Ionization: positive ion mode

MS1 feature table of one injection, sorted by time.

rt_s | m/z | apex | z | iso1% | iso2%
1050 | 584.591 | 4.1e1 | - | - | -
1050 | 701.650 | 3.7e1 | - | - | -
1050 | 401.936 | 3.4e1 | - | - | -
1050 | 505.438 | 3.1e1 | - | - | -
1050 | 731.678 | 2.9e1 | - | - | -
1051 | 591.544 | 6.6e1 | - | - | -
1051 | 742.475 | 3.9e1 | - | - | -
1051 | 511.484 | 3.0e1 | - | - | -
1051 | 741.851 | 2.5e1 | - | - | -
1051 | 143.063 | 2.2e1 | - | - | -
1051 | 447.897 | 1.9e1 | - | - | -
1051 | 661.629 | 5.5e1 | - | - | -
1051 | 730.685 | 4.9e1 | - | - | -
1051 | 744.707 | 4.7e1 | - | - | -
1051 | 496.474 | 4.6e1 | - | - | -
1051 | 721.726 | 2.3e1 | - | - | -
1051 | 868.774 | 1.1e1 | - | - | -
1052 | 628.561 | 5.9e1 | - | - | -
1052 | 671.601 | 5.8e1 | - | - | -
1052 | 657.586 | 5.4e1 | - | - | -
1052 | 689.649 | 4.5e1 | - | - | -
1052 | 542.540 | 4.3e1 | - | - | -
1052 | 528.539 | 3.9e1 | - | - | -
1052 | 509.472 | 3.2e1 | - | - | -
1052 | 537.896 | 3.2e1 | - | - | -
1052 | 796.736 | 2.4e1 | - | - | -
1052 | 524.499 | 6.7e1 | - | - | -
1052 | 629.550 | 6.3e1 | - | - | -
1052 | 684.619 | 6.2e1 | - | - | -
1052 | 615.528 | 5.7e1 | - | - | -
1052 | 699.615 | 4.3e1 | - | - | -
1052 | 557.442 | 3.8e1 | - | - | -
1052 | 541.541 | 3.8e1 | - | - | -
1052 | 530.445 | 2.9e1 | - | - | -
1052 | 764.513 | 2.9e1 | - | - | -
1053 | 645.594 | 6.4e1 | - | - | -
1053 | 338.336 | 3.1e1 | - | - | -
1053 | 518.447 | 3.0e1 | - | - | -
1053 | 486.491 | 2.3e1 | - | - | -
1053 | 519.459 | 2.2e1 | - | - | -
1053 | 551.518 | 6.5e1 | - | - | -
1053 | 663.635 | 6.1e1 | - | - | -
1053 | 575.517 | 5.9e1 | - | - | -
1053 | 546.479 | 5.9e1 | - | - | -
1053 | 714.670 | 4.4e1 | - | - | -
1053 | 559.476 | 3.5e1 | - | - | -
1053 | 640.650 | 3.4e1 | - | - | -
1053 | 518.456 | 3.2e1 | - | - | -
1054 | 526.523 | 6.8e1 | 1 | 42 | 58
1054 | 642.571 | 6.4e1 | - | - | -
1054 | 534.489 | 6.4e1 | - | - | -
1054 | 683.600 | 3.6e1 | - | - | -
1054 | 500.506 | 2.6e1 | - | - | -
1054 | 379.912 | 1.5e1 | - | - | -
1054 | 421.322 | 5.2e1 | - | - | -
1054 | 766.717 | 3.0e1 | - | - | -
1054 | 447.890 | 2.9e1 | - | - | -
1054 | 763.503 | 2.8e1 | - | - | -
1054 | 517.439 | 2.0e1 | - | - | -
1054 | 107.964 | 2.0e1 | - | - | -
1055 | 530.819 | 2.6e1 | - | - | -
1055 | 515.866 | 2.0e1 | - | - | -
1055 | 563.521 | 5.4e1 | - | - | -
1055 | 157.079 | 5.1e1 | - | - | -
1055 | 715.660 | 3.2e1 | - | - | -
1055 | 756.718 | 3.0e1 | - | - | -
1056 | 100.109 | 6.6e1 | - | - | -
1056 | 666.652 | 5.9e1 | - | - | -
1056 | 341.260 | 2.0e1 | - | - | -
1056 | 712.640 | 3.6e1 | - | - | -
1057 | 611.604 | 4.9e1 | - | - | -
1057 | 877.816 | 3.1e1 | - | - | -
1057 | 788.769 | 1.7e1 | - | - | -
1057 | 525.510 | 3.7e1 | - | - | -
1057 | 537.898 | 3.2e1 | - | - | -
1057 | 105.955 | 2.7e1 | - | - | -
1058 | 734.748 | 6.2e1 | - | - | -
1058 | 686.415 | 3.4e1 | - | - | -
1058 | 1013.756 | 2.6e1 | - | - | -
1058 | 294.931 | 2.2e1 | - | - | -
1058 | 1263.707 | 2.1e1 | - | - | -
1058 | 1110.749 | 6.4e1 | - | - | -
1058 | 802.766 | 5.6e1 | - | - | -
1058 | 673.608 | 5.1e1 | - | - | -
1058 | 583.584 | 4.1e1 | - | - | -
1058 | 625.616 | 4.0e1 | - | - | -
1058 | 705.687 | 4.0e1 | - | - | -
1058 | 938.746 | 3.7e1 | - | - | -
1058 | 771.814 | 3.6e1 | - | - | -
1058 | 945.784 | 3.1e1 | - | - | -
1058 | 1382.709 | 3.0e1 | - | - | -
1058 | 923.796 | 2.9e1 | - | - | -
1058 | 519.443 | 2.8e1 | - | - | -
1058 | 1013.806 | 2.8e1 | - | - | -
1058 | 468.433 | 2.2e1 | - | - | -
1059 | 1042.779 | 6.9e1 | - | - | -
1059 | 591.534 | 6.4e1 | - | - | -
1059 | 577.538 | 5.5e1 | - | - | -
1059 | 1178.741 | 5.1e1 | - | - | -
1059 | 938.736 | 3.9e1 | - | - | -
